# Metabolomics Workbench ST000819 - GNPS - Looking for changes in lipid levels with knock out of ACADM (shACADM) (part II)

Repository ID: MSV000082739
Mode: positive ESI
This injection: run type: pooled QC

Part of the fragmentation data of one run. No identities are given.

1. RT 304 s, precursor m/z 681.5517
59.0637;0.59 | 468.4766;1.22 | 474.4686;1.33
498.4861;9.89 | 621.3075;2.20 | 622.3132;1.00
622.4774;26.51 | 639.3199;1.17 | 664.4424;0.60
664.4648;0.96 | 681.5518;100.00

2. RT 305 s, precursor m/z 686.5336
146.9789;1.31 | 184.0731;27.61 | 474.4666;1.29
492.4764;2.05 | 514.4653;14.73 | 638.4501;27.98
645.3138;1.04 | 656.9850;2.90 | 669.4080;3.59
675.5414;100.00 | 676.5337;2.14 | 686.5324;25.07

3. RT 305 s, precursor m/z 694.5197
184.0737;1.00 | 280.2631;0.80 | 357.2445;0.86
407.2458;1.36 | 419.2388;0.82 | 448.7882;0.72
474.4647;4.93 | 492.4767;4.49 | 579.5331;38.55
654.4125;0.73 | 654.4373;1.60 | 664.9854;4.83
692.2821;0.75 | 694.5165;100.00

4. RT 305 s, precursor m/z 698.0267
146.9834;3.15 | 474.4611;1.75 | 492.4746;3.81
514.4575;54.32 | 515.4620;30.41 | 638.4514;100.00
639.4532;53.21 | 698.0262;25.36

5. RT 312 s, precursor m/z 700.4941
146.9828;2.14 | 184.0740;6.18 | 495.4405;3.14
517.4225;4.07 | 641.4153;11.63 | 659.2975;0.62
665.5111;1.50 | 683.3903;1.27 | 683.5103;0.59
700.4891;100.00

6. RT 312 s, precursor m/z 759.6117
184.0739;24.38 | 683.5494;1.26 | 701.5596;100.00
759.6121;18.43

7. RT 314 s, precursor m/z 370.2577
86.1016;2.82 | 88.1128;1.95 | 118.9191;2.85
136.9290;2.30 | 162.9452;17.05 | 222.0215;4.64
239.1428;3.04 | 262.2542;17.00 | 310.1971;2.71
335.2906;3.76 | 353.2499;2.41 | 353.3395;6.31
361.2518;21.33 | 370.2585;100.00

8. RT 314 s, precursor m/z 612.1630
207.0329;13.28 | 223.0649;23.71 | 265.0268;2.56
267.0022;7.36 | 281.0512;88.33 | 297.0833;53.08
299.0602;13.23 | 355.0718;84.47 | 357.0801;2.78
369.3643;1.51 | 371.0969;5.62 | 373.0803;13.85
595.1422;36.01 | 612.1651;100.00

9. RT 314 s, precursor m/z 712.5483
184.0731;27.47 | 500.4732;1.56 | 518.4893;1.21
540.4763;17.47 | 664.4680;25.29 | 665.4717;1.44
677.5129;1.06 | 695.5097;2.64 | 701.5565;100.00
702.5500;1.93 | 702.5850;1.20

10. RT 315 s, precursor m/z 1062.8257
184.0720;14.65 | 540.4599;6.76 | 621.3284;4.35
621.3530;4.35 | 664.4753;13.28 | 665.4562;4.50
701.5632;100.00 | 723.5429;74.41 | 723.5820;5.47
724.5339;17.21 | 832.5508;3.36 | 874.6263;5.16
1002.4719;9.20 | 1062.8212;79.49

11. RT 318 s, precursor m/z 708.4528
88.1131;10.37 | 525.4952;1.06 | 593.5151;0.90
621.3476;10.63 | 649.4988;2.71 | 708.4462;100.00

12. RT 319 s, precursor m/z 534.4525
88.0774;0.71 | 88.1132;7.78 | 106.0873;16.33
151.0974;0.86 | 165.0904;11.67 | 363.1634;0.89
397.0487;1.54 | 429.3746;3.37 | 431.3522;1.93
432.3411;1.29 | 439.1378;1.63 | 499.2068;0.69
517.4252;1.06 | 534.4548;100.00

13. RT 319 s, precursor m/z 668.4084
159.0800;8.45 | 163.1108;1.60 | 175.0198;1.87
215.1444;6.54 | 231.0806;3.67 | 253.1218;7.01
271.2075;1.79 | 309.1849;2.82 | 493.3965;2.64
539.2548;11.99 | 595.3181;27.34 | 633.5077;2.89
651.3811;100.00 | 668.4097;20.13

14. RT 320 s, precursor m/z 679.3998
59.0628;69.18 | 184.0730;100.00 | 185.0759;38.86
186.0771;13.29 | 621.3416;40.71

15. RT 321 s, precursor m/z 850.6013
184.0733;10.48 | 667.5237;3.73 | 790.4943;0.89
791.5161;9.76 | 832.5850;53.66 | 850.5915;100.00

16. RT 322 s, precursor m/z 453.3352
59.0628;0.76 | 187.0358;22.36 | 417.3657;0.64
435.3777;5.36 | 453.3336;100.00

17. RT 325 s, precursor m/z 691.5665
124.9996;0.78 | 184.0732;40.09 | 185.0764;14.45
186.0781;6.40 | 673.5547;1.83 | 689.3585;0.63
691.5648;100.00

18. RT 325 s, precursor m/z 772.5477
184.0727;10.54 | 529.4786;1.14 | 653.4629;2.42
711.5389;1.36 | 712.5457;12.41 | 713.4630;0.57
737.5038;0.63 | 772.5480;100.00

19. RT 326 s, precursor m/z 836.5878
165.0879;2.25 | 184.0741;31.42 | 429.3732;5.65
490.2943;1.92 | 576.5272;2.50 | 651.5117;2.07
711.5352;2.32 | 712.5460;1.85 | 753.5139;2.54
776.5085;5.48 | 777.5322;2.10 | 778.5364;78.99
805.5042;2.96 | 818.5975;100.00

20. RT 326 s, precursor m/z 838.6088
184.0726;12.63 | 780.5524;100.00 | 820.6201;11.13
838.6104;51.81

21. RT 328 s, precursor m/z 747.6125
184.0739;37.18 | 671.5404;0.85 | 689.5584;70.36
729.5895;1.28 | 729.6143;1.34 | 730.5441;2.08
741.5511;0.89 | 747.6039;100.00

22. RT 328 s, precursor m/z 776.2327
223.0628;6.41 | 281.0521;15.39 | 297.0839;6.19
341.0204;13.33 | 355.0712;37.21 | 371.1020;41.50
429.0889;21.40 | 445.1223;23.22 | 503.1083;16.63
519.1404;5.81 | 593.4550;12.57 | 717.4473;12.94
741.1957;17.27 | 776.2320;100.00

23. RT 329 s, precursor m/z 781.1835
184.0739;21.89 | 185.0791;2.21 | 281.0535;1.44
358.0695;1.96 | 373.0956;2.70 | 374.0992;1.59
375.1007;2.31 | 432.0824;1.48 | 447.1175;1.47
448.1194;2.22 | 730.5248;1.48 | 746.1844;2.34
746.2131;1.91 | 781.1893;100.00

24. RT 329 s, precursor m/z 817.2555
59.0638;7.35 | 179.1062;2.14 | 184.0739;5.46
219.1747;4.57 | 470.2294;1.61 | 688.4012;0.78
730.5396;39.67 | 752.5344;0.59 | 759.5560;0.87
799.6050;0.90 | 800.5234;3.38 | 817.2588;100.00

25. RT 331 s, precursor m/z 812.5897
184.0730;18.23 | 752.5180;3.85 | 754.5379;100.00
794.6031;28.66 | 812.5999;73.83

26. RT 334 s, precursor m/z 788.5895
184.0739;14.78 | 701.5585;1.30 | 715.5752;1.09
730.5385;100.00 | 770.6069;4.59 | 788.5879;49.71

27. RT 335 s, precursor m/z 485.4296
59.0644;29.32 | 450.4451;4.55 | 485.4319;100.00

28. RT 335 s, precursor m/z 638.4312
88.1139;20.69 | 223.0487;1.85 | 271.2075;1.87
279.1129;2.44 | 335.1777;2.08 | 366.3781;1.13
397.0539;1.13 | 453.1281;3.98 | 509.1851;17.22
565.2531;11.71 | 585.4952;1.06 | 621.3098;75.83
638.4325;100.00

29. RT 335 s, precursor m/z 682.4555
86.0969;1.46 | 132.1381;74.90 | 622.3230;11.01
647.5706;2.41 | 665.4518;3.66 | 665.4802;4.06
682.4608;100.00

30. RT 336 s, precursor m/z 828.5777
184.0723;10.05 | 185.0754;1.17 | 186.0796;0.53
551.5028;3.58 | 645.4887;4.07 | 769.4835;3.77
802.5411;0.70 | 810.5932;46.36 | 811.5197;0.54
811.5588;0.74 | 828.5722;100.00

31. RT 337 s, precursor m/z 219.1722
98.9759;20.34 | 105.0722;1.65 | 119.0870;2.78
121.1024;2.57 | 133.1032;3.06 | 145.0991;1.67
158.9958;4.17 | 159.0342;6.20 | 161.1311;2.56
175.1482;1.64 | 187.1125;2.57 | 188.1221;1.55
203.1441;22.27 | 219.1751;100.00

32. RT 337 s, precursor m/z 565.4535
59.0640;21.90 | 177.0877;2.57 | 177.1271;1.36
191.1418;1.26 | 291.2375;1.16 | 373.3122;1.32
383.3527;1.78 | 429.3714;17.15 | 487.4221;1.50
489.3953;83.50 | 505.4256;2.04 | 505.4542;2.81
509.1891;1.54 | 565.4598;100.00

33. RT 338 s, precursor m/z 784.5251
184.0730;15.75 | 185.0773;3.65 | 186.0771;3.19
219.1747;100.00 | 341.3059;9.99 | 559.4582;3.02
601.5180;7.13 | 625.5164;30.11 | 724.5280;2.75
725.4227;2.20 | 725.4667;4.87 | 728.4575;3.86
766.5416;63.99 | 780.5460;4.08

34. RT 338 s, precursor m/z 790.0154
184.0741;14.42 | 219.1763;13.01 | 319.1872;6.77
398.2640;5.21 | 476.3191;7.12 | 601.5274;15.62
731.5264;7.98 | 731.5477;10.00 | 756.5519;21.36
756.5840;5.98 | 772.5082;4.84 | 778.5289;19.42
781.5588;23.11 | 790.0221;100.00

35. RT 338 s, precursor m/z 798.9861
184.0706;100.00 | 475.9818;30.11 | 794.5100;9.72

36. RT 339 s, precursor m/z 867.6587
184.0740;8.48 | 589.5083;1.81 | 589.5237;2.31
590.5236;14.90 | 780.5508;100.00 | 807.5284;1.12
807.5662;1.12 | 809.5719;5.44 | 849.6247;2.97
850.5531;3.70 | 867.6566;10.68

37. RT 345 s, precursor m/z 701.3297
184.0720;100.00 | 666.5052;15.80 | 683.5490;6.00
684.5050;2.00

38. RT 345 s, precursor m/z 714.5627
184.0740;34.52 | 502.4984;1.12 | 520.5108;1.44
542.4926;19.01 | 573.4899;9.39 | 666.4821;34.03
703.5753;100.00 | 704.5776;3.64 | 714.5567;39.26

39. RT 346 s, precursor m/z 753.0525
184.0734;39.04 | 185.0789;2.27 | 524.3221;2.93
542.4957;12.90 | 619.4707;12.43 | 666.4847;23.10
667.4847;2.10 | 703.5742;81.88 | 704.5887;3.49
723.0502;8.59 | 725.5562;100.00 | 726.5665;5.22
743.4577;12.46 | 753.0513;30.30

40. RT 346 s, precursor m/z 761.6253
184.0736;22.36 | 685.5673;1.01 | 703.5737;100.00
761.6269;18.21

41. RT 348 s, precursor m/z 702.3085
166.0668;1.86 | 184.0721;100.00 | 184.0955;1.96
185.0785;8.67 | 282.2770;10.91 | 308.3018;2.53
371.0939;3.71 | 667.5149;9.32 | 667.5605;2.49
684.5487;6.92 | 685.4155;5.04 | 685.4598;2.52
685.5550;2.20 | 685.6151;5.04

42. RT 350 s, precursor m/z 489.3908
131.0866;3.67 | 137.0968;2.88 | 149.0934;2.39
165.0926;3.54 | 177.0924;13.18 | 317.2409;2.19
317.2910;2.42 | 345.2879;3.53 | 359.2890;2.01
359.3123;2.17 | 373.3125;3.00 | 401.3767;3.41
429.3747;64.16 | 489.3936;100.00

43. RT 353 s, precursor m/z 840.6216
184.0732;12.93 | 782.5687;100.00 | 822.6251;6.19
840.6165;33.18

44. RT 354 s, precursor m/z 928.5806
184.0733;2.47 | 651.5343;100.00 | 729.5889;1.29
752.5616;3.75 | 752.6027;1.31 | 756.5450;4.01
783.5679;2.74 | 868.4536;1.41 | 884.5842;1.63
898.5359;1.71 | 910.6462;2.68 | 911.5654;18.21
928.5873;52.49

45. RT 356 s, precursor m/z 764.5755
184.0738;15.24 | 337.2749;8.40 | 623.5037;100.00
706.5416;2.82

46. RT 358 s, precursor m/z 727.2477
184.0738;2.07 | 299.2534;2.17 | 522.5152;4.62
544.5087;40.29 | 585.4924;6.34 | 586.4794;2.54
586.5045;13.73 | 668.4997;100.00

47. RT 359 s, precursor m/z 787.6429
184.0740;27.39 | 185.0756;2.63 | 186.0828;1.20
478.3334;1.46 | 604.4788;1.37 | 659.4374;2.86
711.5606;1.78 | 727.5669;6.98 | 727.5926;1.80
728.4529;1.76 | 728.4886;6.08 | 729.5909;100.00
731.5229;1.21 | 770.5699;2.63

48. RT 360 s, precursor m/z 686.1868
73.0492;1.63 | 207.0307;4.10 | 223.0638;12.48
265.0198;1.35 | 266.9975;9.50 | 281.0522;24.50
297.0859;11.24 | 341.0219;3.73 | 355.0708;69.53
371.1014;54.25 | 373.0766;4.32 | 429.0901;11.66
669.1654;3.84 | 686.1832;100.00

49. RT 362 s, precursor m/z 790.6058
184.0733;37.69 | 369.3531;3.90 | 404.3910;1.65
604.5377;1.84 | 605.5396;3.18 | 649.5181;13.05
732.5524;100.00 | 756.5549;1.56

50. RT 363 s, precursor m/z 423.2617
86.0980;2.56 | 124.9988;3.12 | 162.9493;2.79
163.0119;7.09 | 166.0594;2.45 | 283.2592;2.11
295.1959;4.80 | 296.1974;4.68 | 367.1956;100.00
368.1986;82.67 | 372.7740;2.97 | 419.2576;10.49
420.2598;3.52 | 423.2643;79.49

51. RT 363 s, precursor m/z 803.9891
184.0735;69.97 | 185.0767;8.28 | 186.0799;1.22
603.5406;7.35 | 621.4923;2.53 | 745.4557;1.49
745.4845;2.04 | 758.5730;2.28 | 780.0342;1.50
782.5695;81.91 | 783.5745;100.00 | 784.5772;39.86
785.5870;1.38 | 786.5562;1.88

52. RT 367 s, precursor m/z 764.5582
184.0735;10.53 | 185.0793;0.65 | 186.0796;0.87
339.2898;0.68 | 575.4954;0.90 | 579.5342;1.40
581.5076;0.60 | 623.5026;33.74 | 705.4995;0.82
758.5659;1.78 | 764.5557;100.00

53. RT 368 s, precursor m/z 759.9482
86.0985;3.45 | 125.0005;8.07 | 166.0635;1.36
184.0730;100.00 | 185.0760;34.52 | 496.3401;1.17
497.3424;1.62 | 576.5083;1.04 | 757.1389;4.80

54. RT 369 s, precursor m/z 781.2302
146.9814;10.19 | 184.0732;100.00 | 576.5071;16.96
597.4861;23.84 | 598.4888;71.89 | 621.4803;6.79
721.4774;24.45 | 722.4820;92.04 | 745.4815;9.80
758.5677;79.32 | 759.5722;48.10 | 760.5745;62.21
761.5788;45.72 | 762.5823;14.00

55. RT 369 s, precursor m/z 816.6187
184.0734;12.68 | 758.5696;100.00 | 816.6170;24.22

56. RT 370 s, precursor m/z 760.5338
86.0985;3.23 | 125.0003;7.73 | 184.0727;100.00
185.0756;60.76 | 186.0773;37.14 | 497.3414;2.70
498.3454;2.14 | 577.5099;1.78 | 758.1382;11.79

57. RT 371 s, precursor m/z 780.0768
124.9992;1.36 | 146.9813;2.57 | 184.0736;58.60
185.0762;8.10 | 186.0774;1.96 | 465.2374;1.39
575.5007;6.42 | 597.4862;25.10 | 721.4777;29.58
758.5667;80.17 | 759.5736;100.00 | 760.5745;48.83

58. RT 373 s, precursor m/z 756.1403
125.0043;6.66 | 184.0731;100.00 | 185.0786;10.81
570.5350;3.67 | 731.5920;1.73 | 753.5629;7.39

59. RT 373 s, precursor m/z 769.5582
146.9835;1.29 | 184.0736;40.22 | 185.0764;3.71
502.3255;1.77 | 575.5063;2.11 | 597.4830;9.88
600.5095;2.48 | 628.5223;1.60 | 721.4775;13.24
751.5463;3.39 | 758.5688;100.00 | 759.5701;3.66
760.5787;1.38 | 761.5768;2.05

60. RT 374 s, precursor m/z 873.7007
184.0731;10.93 | 613.5536;2.04 | 758.5685;100.00
785.5835;7.71 | 786.5878;33.81 | 808.5830;3.00
873.7011;13.68

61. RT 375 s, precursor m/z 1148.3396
184.0733;12.68 | 692.5555;14.10 | 693.5608;7.84
721.4641;4.57 | 746.5672;14.64 | 758.5610;79.83
758.6042;17.57 | 759.5607;4.69 | 780.5492;100.00
784.5925;8.34 | 785.5802;8.34 | 786.5881;6.68
806.5740;10.14 | 1148.3320;59.91

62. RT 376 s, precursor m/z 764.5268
253.2529;1.04 | 327.2892;1.36 | 340.2851;1.42
579.5341;100.00 | 623.5030;34.30 | 764.5355;62.94

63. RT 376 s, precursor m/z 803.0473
184.0738;19.46 | 220.1820;2.56 | 502.3247;6.68
503.3337;3.87 | 504.3434;4.50 | 661.4205;2.58
742.5712;5.47 | 763.4532;5.08 | 784.5839;33.54
785.5856;7.18 | 785.6115;4.61 | 786.5950;7.81
797.5809;2.36 | 803.0456;100.00

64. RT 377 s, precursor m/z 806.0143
124.9999;1.44 | 184.0731;59.81 | 185.0773;6.12
186.0770;1.14 | 601.5220;1.45 | 623.5014;4.82
747.4772;1.89 | 747.4998;4.32 | 747.5679;6.83
759.5674;1.56 | 781.5581;1.59 | 784.5822;72.36
785.5862;100.00 | 786.5901;46.14

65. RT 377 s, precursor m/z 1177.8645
184.0728;12.01 | 185.0781;2.29 | 758.5586;2.52
784.5836;90.28 | 785.5886;100.00 | 786.5896;53.17
787.5887;12.90 | 806.5632;5.13 | 807.5709;3.64
808.5786;10.34 | 809.5757;4.36 | 809.6031;2.76
812.5560;1.95 | 830.5592;3.26

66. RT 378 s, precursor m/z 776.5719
184.0740;88.17 | 185.0709;21.51 | 563.5001;11.95
591.5272;13.99 | 591.5516;20.97 | 601.5212;10.58
635.5483;19.94 | 709.4888;15.32 | 717.5424;19.25
746.5613;100.00 | 747.4953;31.87 | 747.5815;13.76
768.5450;99.20 | 768.5716;25.20

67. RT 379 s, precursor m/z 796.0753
146.9840;1.61 | 184.0727;43.80 | 502.3329;1.78
601.5243;3.17 | 623.4977;9.82 | 624.5011;7.59
747.4928;10.85 | 748.4965;9.47 | 784.5804;100.00
785.5869;77.98 | 787.5825;1.50 | 788.6011;1.69
790.5730;8.68 | 796.0685;22.19

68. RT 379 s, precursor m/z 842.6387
184.0732;11.00 | 784.5814;100.00 | 842.6323;24.55

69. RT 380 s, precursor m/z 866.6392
184.0728;10.53 | 606.5549;2.25 | 808.5836;100.00
848.6522;4.75 | 866.6361;33.86

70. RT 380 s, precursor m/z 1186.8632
184.0728;8.78 | 746.5660;18.37 | 747.4832;9.45
747.5728;11.01 | 758.5599;12.14 | 780.5541;17.98
784.5816;100.00 | 785.5951;23.38 | 804.5500;15.11
806.5656;67.63 | 807.5608;12.43 | 808.5842;10.46
830.5639;10.88 | 1186.8506;61.62

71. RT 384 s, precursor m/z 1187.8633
184.0745;10.75 | 766.5745;26.17 | 767.5574;8.17
767.5814;6.28 | 772.5779;19.90 | 773.5809;11.32
784.5818;87.70 | 785.5840;44.26 | 806.5574;59.42
807.5654;32.76 | 808.5809;25.71 | 809.5839;8.24
810.6074;7.23 | 1187.8517;100.00

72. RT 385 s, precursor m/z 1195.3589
184.0723;3.78 | 766.5743;4.27 | 772.6017;4.15
774.5497;3.34 | 784.5867;18.16 | 785.5627;4.05
785.5942;11.32 | 786.5792;14.48 | 796.5914;3.11
808.5763;13.01 | 809.5667;2.92 | 809.6056;3.13
810.6021;5.29 | 1195.3459;100.00

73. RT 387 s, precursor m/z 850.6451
184.0728;14.38 | 734.5602;3.72 | 735.5750;16.54
767.5550;1.42 | 767.5745;2.62 | 790.4922;1.08
790.5880;1.38 | 792.5907;100.00 | 850.6355;36.79

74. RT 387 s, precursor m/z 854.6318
184.0726;10.87 | 766.5677;1.56 | 767.5757;14.65
796.5836;100.00 | 854.6302;37.23

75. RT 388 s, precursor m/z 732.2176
86.0986;1.31 | 124.9994;3.24 | 184.0726;100.00
185.0758;20.59 | 714.5958;4.94 | 730.2676;1.27

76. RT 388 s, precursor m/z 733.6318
125.0001;2.38 | 184.0729;100.00 | 185.0765;39.27
186.0778;17.22 | 715.6008;7.45 | 731.2666;2.34

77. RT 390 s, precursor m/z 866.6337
184.0724;18.09 | 464.3494;2.87 | 585.5219;1.87
681.5573;2.09 | 681.5836;7.53 | 734.5590;2.12
735.5684;9.10 | 766.5597;3.55 | 768.5825;4.00
793.5856;1.98 | 807.4756;4.04 | 808.5768;100.00
810.5884;5.25 | 848.6480;18.67

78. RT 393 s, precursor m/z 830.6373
184.0728;32.37 | 185.0739;3.63 | 219.1742;5.03
220.1754;3.25 | 602.5326;2.36 | 647.4775;2.09
647.5035;3.26 | 743.5645;6.95 | 743.6025;2.06
757.5055;4.87 | 771.4811;4.16 | 772.5849;100.00
811.6035;2.52 | 813.5546;13.16

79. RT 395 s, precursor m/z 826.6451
184.0740;19.70 | 185.0765;2.29 | 685.5634;1.02
724.5045;0.70 | 725.5228;2.49 | 725.5559;0.92
766.5888;9.99 | 768.5862;69.34 | 794.5983;3.97
808.5822;5.29 | 826.6400;100.00

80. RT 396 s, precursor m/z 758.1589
86.0975;1.31 | 124.9995;3.38 | 184.0724;100.00
185.0759;5.88 | 739.6181;2.11 | 740.6088;1.03
740.6346;1.03 | 755.1803;1.11

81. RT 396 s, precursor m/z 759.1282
86.0994;1.37 | 125.0001;3.15 | 184.0728;100.00
185.0757;16.01 | 186.0764;1.93 | 740.6166;2.60
756.1747;1.15

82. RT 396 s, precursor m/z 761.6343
86.0980;4.74 | 124.9996;10.63 | 184.0716;100.00
184.8556;5.35 | 184.9602;6.28 | 185.0741;45.01
496.3382;2.76 | 497.3403;5.14 | 578.5222;3.03
759.1479;21.91

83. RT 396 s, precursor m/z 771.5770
184.0726;100.00 | 185.0757;17.62 | 599.5010;5.09
723.4886;9.43 | 760.5817;63.20 | 761.5861;2.59
769.1343;2.56

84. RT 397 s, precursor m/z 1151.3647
184.0720;5.73 | 577.5173;1.49 | 599.5002;3.34
723.4891;6.58 | 757.6135;2.35 | 758.6245;1.53
760.5804;86.72 | 761.5895;5.44 | 762.6018;1.51
774.6072;1.18 | 780.6129;1.35 | 782.5635;100.00
783.5651;2.54 | 1151.3573;45.19

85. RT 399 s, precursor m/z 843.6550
184.0729;19.71 | 185.0766;1.05 | 658.5829;1.64
756.5872;1.74 | 760.5809;47.90 | 783.5625;1.14
784.5304;4.58 | 785.5876;5.46 | 787.5961;1.16
834.5974;100.00 | 835.5995;97.17 | 836.6064;1.95

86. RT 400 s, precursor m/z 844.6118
184.0729;13.12 | 761.5840;1.48 | 786.5972;100.00
834.6006;1.90 | 835.6026;3.31 | 836.6062;3.13
837.6097;1.70

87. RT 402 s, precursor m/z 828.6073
184.0732;13.33 | 770.6046;17.21 | 772.5783;0.71
828.6103;100.00

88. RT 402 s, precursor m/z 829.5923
184.0731;96.08 | 185.0757;10.97 | 506.3561;5.40
687.4309;4.03 | 770.6108;8.89 | 771.6063;100.00
773.5902;6.31

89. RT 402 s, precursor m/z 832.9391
146.9804;4.49 | 184.0733;7.36 | 489.2376;3.09
627.5312;9.05 | 649.5141;100.00 | 773.5047;92.43
787.6042;4.10 | 810.6066;8.38 | 811.6111;10.73
812.6042;6.78

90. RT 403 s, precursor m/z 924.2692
223.0620;1.50 | 266.9983;1.94 | 281.0501;5.08
341.0159;6.37 | 355.0690;24.05 | 371.0999;22.79
415.0397;2.06 | 429.0873;18.36 | 445.1190;12.93
503.1061;3.11 | 519.1387;2.63 | 667.1758;1.26
889.2272;10.46 | 924.2626;100.00

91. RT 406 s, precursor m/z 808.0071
124.9981;1.22 | 184.0724;35.52 | 185.0749;3.53
625.5256;2.35 | 749.5225;2.31 | 786.5935;90.97
787.6002;100.00 | 788.6029;34.94
